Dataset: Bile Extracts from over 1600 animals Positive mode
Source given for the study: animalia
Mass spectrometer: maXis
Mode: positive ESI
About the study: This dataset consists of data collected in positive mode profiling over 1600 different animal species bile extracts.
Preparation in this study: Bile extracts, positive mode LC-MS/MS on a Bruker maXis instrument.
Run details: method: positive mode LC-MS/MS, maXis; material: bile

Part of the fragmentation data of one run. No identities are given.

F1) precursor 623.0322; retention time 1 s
mass/charge intensity %
   287.9462           5
   289.9419           8
   329.9573           5
   331.9532          15
   351.9590          10
   353.9549           6
   393.9701          23
   413.9764          15
   415.9744          16
   455.9865          21
   457.9827           8
   475.9917          23
   477.9890          39
   478.9861           5
   540.0062         100
   541.0031          11
   558.0156          34
   623.0308          91

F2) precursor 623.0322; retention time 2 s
mass/charge intensity %
   269.9356           5
   289.9441           9
   331.9532          10
   351.9583           7
   353.9565           7
   393.9700          22
   395.9674           6
   413.9783          17
   415.9709          16
   455.9849          25
   457.9835           7
   475.9930          22
   477.9879          41
   478.9870           5
   540.0065         100
   541.0127          12
   558.0179          31
   623.0319          93

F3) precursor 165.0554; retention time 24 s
mass/charge intensity %
    95.0490          10
   103.0525          66
   104.0616           8
   120.0420           8
   120.0813         100
   121.0823          15

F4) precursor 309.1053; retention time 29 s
mass/charge intensity %
   100.0560           5
   103.0506           6
   120.0375           6
   120.0806         100
   121.0865          21
   131.0390           5
   136.0817           5
   148.0426           6
   149.0387           4
   152.0485           6
   166.0147           6
   166.0477          26
   166.0873          23
   168.0623           5
   184.0743           7
   203.0820           5
   210.0911           4

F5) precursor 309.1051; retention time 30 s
mass/charge intensity %
   103.0519           6
   120.0363           5
   120.0799         100
   121.0376           6
   121.0781          12
   131.0504           9
   138.0523           6
   145.0811           5
   148.0825           4
   149.0643           5
   150.0714           6
   166.0444          24
   166.0868          26
   170.0990           5
   250.0759           4

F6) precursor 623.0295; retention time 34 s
mass/charge intensity %
   269.9398           6
   289.9411           9
   290.9312           8
   331.9513          12
   349.9693           7
   351.9551          12
   353.9531           8
   393.9688          27
   413.9733          14
   415.9723          15
   455.9854          29
   475.9966          27
   477.9863          42
   540.0067         100
   541.0101          14
   558.0182          40
   559.0228           6
   623.0302          98

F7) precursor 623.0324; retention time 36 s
mass/charge intensity %
   287.9437           6
   289.9427           7
   291.9349           6
   331.9553          18
   351.9627          10
   373.9631           8
   393.9660          26
   413.9784          18
   415.9739          16
   455.9881          21
   457.9833           7
   475.9938          23
   477.9902          34
   478.9784           7
   540.0046         100
   541.0049          15
   558.0157          24
   623.0328          83

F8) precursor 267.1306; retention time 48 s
mass/charge intensity %
   114.0652           7
   126.0734           6
   137.0461          14
   140.0822           7
   150.0638           8
   162.0852           8
   167.0764           9
   170.0573           6
   191.0876           8
   205.1217           7
   206.1212           8
   207.0441           6
   207.0766           8
   209.0900          13
   224.1301          10
   225.1322           8
   248.1447           6
   267.1307         100

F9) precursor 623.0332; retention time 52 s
mass/charge intensity %
   274.9303           5
   287.9524           5
   289.9427           8
   331.9523          12
   351.9613          11
   353.9563           7
   373.9606           5
   393.9707          24
   413.9771          14
   415.9708          17
   455.9852          22
   457.9827           8
   475.9938          24
   477.9902          40
   540.0070         100
   541.0101          12
   558.0173          37
   623.0294          81

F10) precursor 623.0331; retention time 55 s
mass/charge intensity %
   269.9384           6
   289.9422          10
   331.9554          13
   351.9626          11
   393.9688          25
   395.9650           6
   413.9727          14
   415.9702          17
   455.9884          23
   457.9846           7
   475.9965          28
   477.9890          44
   478.9881           5
   540.0065         100
   541.0088          12
   558.0185          37
   559.0214           5
   623.0342          92

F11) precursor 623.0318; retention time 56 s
mass/charge intensity %
   125.9910           5
   289.9447          10
   329.9579           5
   331.9529          12
   351.9587           9
   353.9540           5
   373.9651           6
   393.9695          26
   413.9768          19
   415.9719          17
   455.9874          23
   457.9742           6
   475.9929          27
   477.9911          46
   540.0068         100
   541.0090          13
   558.0156          34
   623.0322          98

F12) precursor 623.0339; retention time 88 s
mass/charge intensity %
   269.9342           6
   287.9520           6
   289.9442          12
   290.9253           7
   331.9541          17
   351.9588          10
   353.9574           7
   393.9692          24
   413.9771          13
   415.9740          15
   455.9885          24
   457.9868           7
   475.9927          26
   477.9888          40
   540.0070         100
   541.0099          13
   558.0186          35
   623.0301          83

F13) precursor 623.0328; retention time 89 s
mass/charge intensity %
   287.9481           6
   289.9419           7
   331.9549          14
   333.9523           6
   351.9596          10
   353.9591           6
   393.9673          24
   413.9771          17
   415.9713          13
   455.9877          24
   457.9803           7
   475.9941          28
   477.9881          38
   478.9911           6
   540.0065         100
   541.0126          14
   558.0165          35
   623.0321          95

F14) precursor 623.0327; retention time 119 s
mass/charge intensity %
   125.9917           6
   289.9427           7
   331.9528          12
   351.9602           9
   353.9550           6
   373.9636           5
   393.9712          21
   413.9773          19
   415.9736          18
   455.9865          21
   457.9810           7
   475.9937          22
   477.9886          37
   478.9893           7
   540.0067         100
   541.0090          13
   558.0171          35
   623.0340          96

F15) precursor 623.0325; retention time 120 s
mass/charge intensity %
   125.9920           6
   287.9490           6
   289.9444           6
   331.9557          12
   351.9621           7
   353.9516           6
   393.9685          23
   413.9776          17
   415.9729          16
   455.9864          19
   457.9851           8
   475.9936          22
   477.9885          37
   478.9825           6
   540.0042         100
   541.0086          13
   558.0164          36
   623.0317          85

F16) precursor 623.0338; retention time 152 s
mass/charge intensity %
   289.9485           8
   331.9545          15
   333.9500           6
   351.9581           9
   353.9594           6
   373.9623           6
   393.9724          29
   413.9750          14
   415.9734          14
   455.9867          21
   457.9856           6
   475.9963          26
   477.9869          42
   478.9831           6
   540.0067         100
   541.0067          15
   558.0193          33
   623.0308          88

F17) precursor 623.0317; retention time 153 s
mass/charge intensity %
   289.9445           6
   290.9290           6
   331.9537          13
   351.9579          10
   353.9593           6
   393.9706          25
   395.9658           6
   413.9782          17
   415.9713          19
   455.9911          23
   457.9851           8
   475.9932          27
   477.9885          41
   478.9885           7
   540.0075         100
   541.0082          12
   558.0161          36
   623.0328          93

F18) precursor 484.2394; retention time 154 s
mass/charge intensity %
   104.0123           6
   104.1077          31
   136.0605           6
   155.0839           5
   182.0679           7
   184.0728         100
   185.0717           8
   190.0949           6
   209.1275          18
   211.0501           7
   217.0983           7
   235.0995           6
   283.1604           7
   289.1019           7
   408.1640           8
   423.2226          13
   466.2399          21
   467.1677           7

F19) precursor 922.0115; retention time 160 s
mass/charge intensity %
   279.0936           2
   291.1005           1
   301.0704          19
   302.0738           1
   394.1035           1
   489.1473           1
   677.9747           2
   678.9868           1
   789.9563           2
   789.9893           2
   790.0579           2
   796.0919           1
   919.3053           1
   922.0126         100

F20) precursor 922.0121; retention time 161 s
mass/charge intensity %
    95.0090           1
   104.1040           1
   293.1102           1
   301.0254           1
   301.0681          10
   302.0768           2
   303.0794           1
   390.0140           1
   449.1026           1
   452.0577           1
   493.0736           1
   515.1701           1
   565.9653           1
   677.9894           3
   789.9145           1
   789.9695           4
   790.9875           1
   922.0137         100

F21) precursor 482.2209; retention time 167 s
mass/charge intensity %
   104.1045          13
   124.9984           7
   125.0421           5
   144.0750           4
   170.0896           4
   184.0734         100
   197.1295           7
   198.0957           6
   264.0857           4
   285.1336           4
   411.1672           4
   423.1761           4

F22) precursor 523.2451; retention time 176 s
mass/charge intensity %
   128.0445           5
   184.0702          12
   184.1124           6
   208.0711           6
   246.1444           8
   337.2300           8
   352.2218           9
   353.2304          12
   354.1600          10
   354.1939          15
   354.2445         100
   355.2447          28
   356.2481           9
   380.2202           7
   398.1939           7
   398.2350          22
   505.1914           6
   523.2435          50

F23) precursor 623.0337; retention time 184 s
mass/charge intensity %
   125.9927           6
   287.9442           6
   289.9446           9
   329.9570           6
   331.9543          17
   351.9551           9
   393.9706          28
   413.9772          19
   415.9747          12
   455.9904          26
   457.9866           7
   475.9950          25
   477.9879          48
   478.9848           6
   540.0051         100
   541.0152          10
   558.0175          32
   623.0336          98

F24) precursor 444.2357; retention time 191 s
mass/charge intensity %
   104.0945           7
   104.1057           9
   125.0013          10
   126.0214           7
   144.0614           8
   158.0990           7
   183.1148           8
   184.0744         100
   185.0576          14
   193.1074           9
   197.1149           8
   198.0774           6
   206.0932           7
   229.1440           8
   258.1126           6
   337.2111           7
   389.1273          10
   412.2057          14

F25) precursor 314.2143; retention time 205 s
mass/charge intensity %
   114.0629           7
   124.9988           9
   126.0206          12
   136.1144          11
   154.1210          24
   167.1030           7
   170.1132          17
   172.1322          33
   182.0572           8
   184.0663           8
   194.1493           9
   207.1550           7
   211.1427          11
   222.1316           8
   250.1463          17
   254.1852         100
   255.1522           9
   255.1900          19

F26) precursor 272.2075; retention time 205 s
mass/charge intensity %
   110.0721           5
   124.0876           7
   130.1246           7
   136.0776           5
   138.1275          11
   139.1115           8
   156.1394           8
   167.1514           4
   169.1348          20
   170.0939           5
   194.1675          30
   195.1708           4
   196.1081           7
   210.1190           4
   212.1752         100
   213.1801          15
   233.0682           4
   240.0733           5

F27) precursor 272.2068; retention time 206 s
mass/charge intensity %
   110.0715           5
   112.1133           4
   130.1199          16
   138.1262           9
   167.1567          10
   169.1399          11
   194.1639          17
   209.0861           4
   211.0965           4
   212.1742         100
   213.1755          12
   214.1173           4
   225.1398           5

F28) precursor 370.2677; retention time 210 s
mass/charge intensity %
   184.0702          11
   274.2139           8
   282.2421           5
   292.2255          20
   293.2325           6
   310.1635           5
   310.2365         100
   311.2390          15

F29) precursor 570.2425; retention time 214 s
mass/charge intensity %
   104.1034          13
   126.0214           9
   184.0718          45
   215.1532           8
   410.1602           9
   425.2146          14
   443.2474          10
   444.3420          10
   456.2124          10
   474.2271          18
   492.2412          16
   510.2513          16
   511.2176           9
   536.2257           8
   551.2525           9
   552.2256          21
   568.2155          14
   570.2425         100

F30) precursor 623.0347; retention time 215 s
mass/charge intensity %
   287.9481           6
   289.9444          10
   290.9283           7
   329.9578           6
   331.9518           9
   351.9595           9
   393.9690          24
   413.9745          17
   415.9710          15
   455.9870          22
   457.9817           6
   475.9908          24
   477.9901          40
   540.0037         100
   541.0070          14
   558.0170          32
   559.0204           5
   623.0320          94

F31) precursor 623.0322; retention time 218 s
mass/charge intensity %
   289.9419           9
   331.9536          12
   351.9618          10
   353.9513           5
   373.9622           6
   393.9681          24
   395.9575           5
   413.9771          15
   415.9720          16
   455.9864          19
   457.9905           6
   475.9944          22
   477.9911          41
   478.9911           5
   540.0072         100
   541.0154          10
   558.0169          36
   623.0316          94

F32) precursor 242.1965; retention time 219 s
mass/charge intensity %
   100.1121          18
   104.1126           4
   139.1218          43
   140.1285           5
   149.0631           5
   180.0735           7
   182.1656         100
   183.1682          15

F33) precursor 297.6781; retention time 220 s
mass/charge intensity %
   104.1042          20
   114.0628           5
   125.0003           9
   140.1412           7
   184.0729         100
   185.0747           5
   194.1569           8
   261.1241           4
   276.2323          14
   294.2389           7

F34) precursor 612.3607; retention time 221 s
mass/charge intensity %
   104.1066          22
   184.0732         100
   185.0786           8
   412.2122          11
   569.3561           6
   595.3339           9
   596.3339           4
   612.3554           7

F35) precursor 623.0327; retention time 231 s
mass/charge intensity %
   287.9487           4
   289.9448           5
   291.9398           4
   331.9537          11
   351.9606           8
   353.9538           4
   393.9704          21
   413.9753          11
   415.9716          13
   455.9873          18
   457.9829           6
   475.9937          20
   477.9904          38
   478.9787           4
   540.0060         100
   541.0082          12
   558.0175          32
   623.0314          93

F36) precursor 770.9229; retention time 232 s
mass/charge intensity %
   335.2367           5
   337.2513          15
   338.2545           4
   460.2513          11
   462.2659         100
   463.2689          26
   464.2677           7
   478.2606          18
   479.2653           5
   480.2762          43
   481.2795          12
   496.2709          24
   497.2770           7
   498.2866          28
   499.2900           7
   514.2829          16
   515.2854           4
   516.2960          12

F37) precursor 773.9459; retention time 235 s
mass/charge intensity %
   337.2512          15
   462.2657         100
   463.2692          29
   464.2668           9
   480.2768          43
   481.2802          13
   498.2866          30
   499.2897           9
   516.2982          12

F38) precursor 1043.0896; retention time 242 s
mass/charge intensity %
   462.2661          80
   463.2710          23
   464.2667           8
   480.2783          68
   481.2764          16
   498.2870          84
   499.2953          24
   500.2902          11
   516.2973          53
   517.3018          15
   518.3034           7
   520.2690           7
   538.2810         100
   539.2857          22
   540.2834          11
  1031.5941          48
  1032.5940          34
  1033.6000          16

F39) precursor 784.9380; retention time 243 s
mass/charge intensity %
   337.2505          17
   395.2526           4
   413.2647           8
   462.2662         100
   463.2698          32
   464.2723          10
   480.2758          38
   481.2795          13
   484.2480           6
   498.2856          21
   499.2947           5
   502.2558          11
   516.2986           7
   520.2736          27
   521.2709           8
   538.2808          98
   539.2858          31
   540.2794          10

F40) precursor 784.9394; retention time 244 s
mass/charge intensity %
   337.2523          19
   338.2598           5
   395.2548           5
   413.2575           7
   462.2657          93
   463.2710          24
   464.2700          11
   480.2779          33
   481.2806          12
   498.2883          20
   499.2905           5
   502.2622           9
   516.3057           7
   520.2686          21
   521.2693           7
   538.2803         100
   539.2850          28
   540.2849           8

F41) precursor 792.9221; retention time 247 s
mass/charge intensity %
   319.2388           6
   337.2513          17
   338.2514           4
   462.2658         100
   463.2650          34
   464.2618           8
   480.2793          34
   481.2811          10
   498.2881          20
   500.2139          10
   516.3017           7
   538.2792          10
   554.2404           8

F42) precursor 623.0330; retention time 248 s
mass/charge intensity %
   287.9474           5
   289.9433           7
   311.9474           5
   331.9532          13
   333.9504           5
   351.9582           9
   353.9556           5
   393.9696          22
   413.9760          15
   415.9721          16
   455.9868          20
   457.9818           7
   475.9923          25
   477.9898          36
   540.0057          99
   541.0058          12
   558.0148          35
   623.0316         100

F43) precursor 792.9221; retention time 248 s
mass/charge intensity %
   319.2397           4
   337.2520          25
   338.2598           4
   462.2677         100
   463.2697          28
   464.2633           9
   480.2791          33
   481.2800           9
   498.2843          18
   499.2932           5
   500.2133          14
   516.2982           6
   538.2739          13
   554.2542           8

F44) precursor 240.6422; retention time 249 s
mass/charge intensity %
   108.0091          13
   126.0228         100
   131.0843           9
   143.0841          11
   145.0993           8
   147.1191           9
   157.0983          12
   159.1184          11
   169.1026          10
   173.1329           8
   185.1272           8
   195.1194          11
   199.1507          17
   200.1537           8
   201.1632          10
   209.1289           8
   211.1464          19
   237.1611           8

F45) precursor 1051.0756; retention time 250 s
mass/charge intensity %
   337.2520          13
   462.2655         100
   463.2687          34
   480.2769          94
   481.2763          27
   482.2770          11
   498.2882          95
   499.3014          31
   516.2942          56
   517.3062          15
   518.2879           9
   520.2728          12
   538.2818          88
   539.2792          23
  1031.5901          31
  1032.5990          26
  1033.5211          12
  1033.6021          13

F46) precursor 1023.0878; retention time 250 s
mass/charge intensity %
   462.2665          93
   463.2698          30
   464.2745           7
   480.2795          95
   481.2844          27
   482.2708           6
   498.2901         100
   499.2469           7
   499.2923          26
   500.2921           8
   516.2968          66
   517.2983          18
   518.2870           5
  1013.5641          13
  1013.5828          15
  1014.5416           5
  1014.6110           8
  1015.5709           5

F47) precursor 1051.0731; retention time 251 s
mass/charge intensity %
   462.2666          87
   463.2685          27
   464.2663          12
   480.2736          81
   481.2821          24
   482.2848           8
   498.2894          99
   499.2956          30
   500.2942          12
   516.2969          61
   517.3064          16
   520.2641          12
   538.2817         100
   539.2839          27
  1031.5929          30
  1032.5968          23
  1033.5266          14
  1033.6033          13

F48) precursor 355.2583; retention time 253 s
mass/charge intensity %
   100.1073           8
   140.1452          32
   147.1173           9
   152.1420           7
   154.1217          10
   159.1189           8
   177.1297          35
   178.1184           8
   184.0705           9
   190.1240           8
   194.1544          20
   212.1655          23
   224.1565           8
   276.2366          29
   277.2209          11
   294.2415         100
   295.2434          14
   321.2215           8

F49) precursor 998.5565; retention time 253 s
mass/charge intensity %
   319.2487           4
   337.2497          22
   338.2581           8
   446.2764          14
   462.2655         100
   463.2717          30
   464.2515          10
   465.2814           4
   480.2755          48
   481.2783          14
   482.2752           6
   498.2847          19
   499.2932           8
   516.2963           9

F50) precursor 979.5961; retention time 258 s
mass/charge intensity %
   208.0637          12
   227.1459           9
   337.2372          18
   446.2933          10
   462.2024          15
   462.2652         100
   463.2715          27
   464.2826          18
   465.2654           8
   480.2050           7
   480.2832          40
   481.2231           7
   481.2792          12
   482.2831           6
   498.2821          20
   499.2927           9
   516.2932           8
   538.2816           7

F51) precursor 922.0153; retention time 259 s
mass/charge intensity %
   208.0697           2
   337.2475           5
   371.2651           2
   406.2963           9
   410.3173           3
   462.2632          25
   463.2716           8
   464.2727           3
   480.2791          12
   481.2188           1
   481.2957           3
   498.2596           2
   498.2957           4
   499.2874           2
   554.2462           2
   677.9855           1
   789.9742           4
   922.0125         100

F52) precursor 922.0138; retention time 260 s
mass/charge intensity %
   126.0227           3
   184.0698           2
   337.2476           8
   410.3017           2
   462.2632          30
   463.2687          10
   464.2690           3
   480.2722          11
   481.2810           5
   498.2404           2
   498.2847           5
   516.2741           2
   520.2715           2
   538.2667           2
   554.2444           3
   677.9774           2
   789.9932           2
   922.0109         100

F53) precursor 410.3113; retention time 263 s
mass/charge intensity %
   152.0678          14
   154.1218          23
   156.1526          45
   172.1304          37
   184.0736          41
   186.1478          18
   228.1650          14
   290.2055          40
   294.2495          15
   319.2370          49
   337.2451          36
   338.2522          19
   348.2596          57
   349.2628          25
   350.2792         100
   351.2851          22
   365.2902          24
   391.2721          17

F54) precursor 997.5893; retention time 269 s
mass/charge intensity %
   464.2814         100
   465.2845          26
   466.2832           5
   482.2914          15

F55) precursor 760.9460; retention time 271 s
mass/charge intensity %
   339.2699           5
   462.2630           6
   464.2811         100
   465.2835          32
   466.2868          11
   482.2905          15
   483.2929           4
   486.2615          10
   500.3032          13
   504.2767          21
   505.2807           6
   522.2858          54
   523.2895          18
   524.2836           6

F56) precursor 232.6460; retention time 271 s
mass/charge intensity %
   105.0703          14
   107.0852          15
   108.0094          17
   119.0860          20
   126.0211         100
   131.0802           9
   133.1034          10
   143.0876          12
   145.1038          22
   149.1330           9
   157.0944           8
   158.1071           9
   159.1164          14
   161.1349          16
   173.1317          14
   201.1614          17
   203.1700           9
   211.1422          11

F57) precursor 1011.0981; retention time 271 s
mass/charge intensity %
   462.2619          12
   464.2805         100
   465.2858          33
   466.2812           7
   480.2798          11
   482.2926          48
   483.2963          15
   498.2899           9
   500.3034          80
   501.3040          23
   502.3064           8
   504.2677           7
   516.2966           7
   522.2858          88
   523.2874          26
   524.2872           8
   999.6038          13
  1000.6014           9

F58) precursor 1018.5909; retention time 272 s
mass/charge intensity %
   462.2673          27
   463.2703           8
   464.2815         100
   465.2851          30
   466.2811          10
   480.2774          24
   481.2802           8
   482.2900          45
   483.2977          15
   498.2862          28
   499.2915           8
   500.3034          74
   501.3064          24
   502.3053           8
   516.2990          13
   522.2847          57
   523.2870          11
  1015.6013           7

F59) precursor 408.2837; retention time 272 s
mass/charge intensity %
   151.1222           6
   194.1675           5
   222.1603         100
   223.1613          14
   276.1695           5
   294.1803          18
   408.2855         100

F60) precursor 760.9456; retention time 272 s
mass/charge intensity %
   339.2657           5
   397.2661           8
   464.2812         100
   465.2838          34
   466.2817           9
   482.2906          14
   483.2964           5
   486.2639          10
   500.3031          13
   501.2967           6
   504.2750          22
   505.2763           6
   522.2847          66
   523.2877          22
   524.2908           7

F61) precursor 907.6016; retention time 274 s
mass/charge intensity %
   337.2517          10
   354.2773          48
   355.2805          13
   372.2876          36
   373.2914           9
   390.2972          11
   408.3087          23
   409.3116           6
   464.2809         100
   465.2839          28
   466.2820           8
   482.2914          22
   483.2939           6
   500.3021          20
   501.3058           6

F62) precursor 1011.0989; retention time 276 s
mass/charge intensity %
   462.2668          11
   464.2815         100
   465.2861          30
   466.2868           8
   480.2818          10
   482.2929          50
   483.2912          17
   498.2901           8
   500.3026          91
   501.3065          28
   502.3026           7
   504.2766           9
   516.2988           5
   522.2867          97
   523.2881          27
   524.2897           8
   999.5996          18
  1000.6090           9

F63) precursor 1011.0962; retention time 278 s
mass/charge intensity %
   462.2677           6
   464.2816          95
   465.2842          34
   466.2763           8
   480.2777          10
   482.2927          58
   483.2947          16
   498.2813           7
   500.3029         100
   501.3056          29
   502.3069           8
   504.2736           7
   516.2949           6
   522.2868          88
   523.2892          27
   524.2899           7
   999.6076          15
  1000.6110           8

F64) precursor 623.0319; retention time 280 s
mass/charge intensity %
   125.9930           4
   289.9430           7
   331.9535          10
   351.9609           9
   373.9643           4
   393.9697          21
   395.9655           4
   413.9753          14
   415.9704          14
   455.9876          19
   457.9820           6
   475.9947          21
   477.9901          38
   478.9858           5
   540.0071         100
   541.0039          11
   558.0168          34
   623.0316          98

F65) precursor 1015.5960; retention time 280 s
mass/charge intensity %
   339.2670           4
   462.2655          24
   463.2712           7
   464.2819         100
   465.2854          31
   466.2812          11
   480.2751          10
   481.2785           4
   482.2910          24
   483.2921           5
   498.2829           6
   500.3043          21
   501.3086           7
   504.2739           6
   522.2847          21
   523.2894           9
   524.2818           4

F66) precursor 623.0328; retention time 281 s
mass/charge intensity %
   269.9396           5
   289.9440           7
   331.9546          12
   351.9570          10
   353.9541           5
   373.9650           6
   393.9717          26
   413.9781          16
   415.9738          14
   455.9847          21
   457.9834           7
   475.9912          21
   477.9907          38
   478.9884           6
   540.0048         100
   541.0087          12
   558.0172          36
   623.0314          99

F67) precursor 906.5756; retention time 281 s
mass/charge intensity %
   339.2653           6
   354.2795           6
   372.2875           4
   464.2819         100
   465.2847          30
   466.2825           8
   482.2901          14
   500.3010          11

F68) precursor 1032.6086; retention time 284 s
mass/charge intensity %
   464.2823         100
   465.2847          30
   466.2830           9
   482.2931          25
   483.2944           7
   500.3035          27
   501.3083           8
   522.2868           4

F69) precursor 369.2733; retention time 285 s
mass/charge intensity %
   133.1023          15
   135.1201          15
   140.1401          43
   154.1218          14
   177.1253          38
   183.1501          13
   186.1512          23
   194.1500          13
   212.1685          23
   226.1769          31
   254.1872          12
   259.2042          13
   276.2355          30
   277.2165          21
   295.2227          34
   306.2392          12
   308.2551         100
   309.2607          21

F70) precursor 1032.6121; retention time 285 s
mass/charge intensity %
   464.2807         100
   465.2854          30
   466.2825           9
   482.2922          24
   483.2968           8
   500.3056          27
   501.3077          10
   522.2805           5

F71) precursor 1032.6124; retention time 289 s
mass/charge intensity %
   464.2808         100
   465.2850          30
   466.2808           7
   482.2926          29
   483.2943           8
   500.3034          32
   501.3062          10

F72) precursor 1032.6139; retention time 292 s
mass/charge intensity %
   464.2815         100
   465.2864          29
   466.2830           8
   482.2910          26
   483.2946           7
   500.3027          29
   501.3062           9

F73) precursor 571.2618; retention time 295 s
mass/charge intensity %
   137.0444          15
   159.1169           4
   184.0735          32
   399.3235           5
   405.2254           7
   407.2481           5
   457.3174           6
   475.3414          19
   476.3371           4
   502.3017           5
   515.3370          55
   516.3404          30
   517.3489           5
   533.3477           9
   535.2478           5
   551.3475           5
   553.2579          13
   571.2586         100

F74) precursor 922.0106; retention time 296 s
mass/charge intensity %
   184.0741           3
   293.2052           3
   307.2330           2
   339.2548           2
   412.2426           2
   439.3174           2
   462.2649           5
   463.2781           2
   464.2807          11
   478.2989           2
   480.2430           2
   480.2725           3
   482.3442           2
   516.3021           2
   554.2325           2
   577.2813           3
   789.9849           3
   922.0133         100
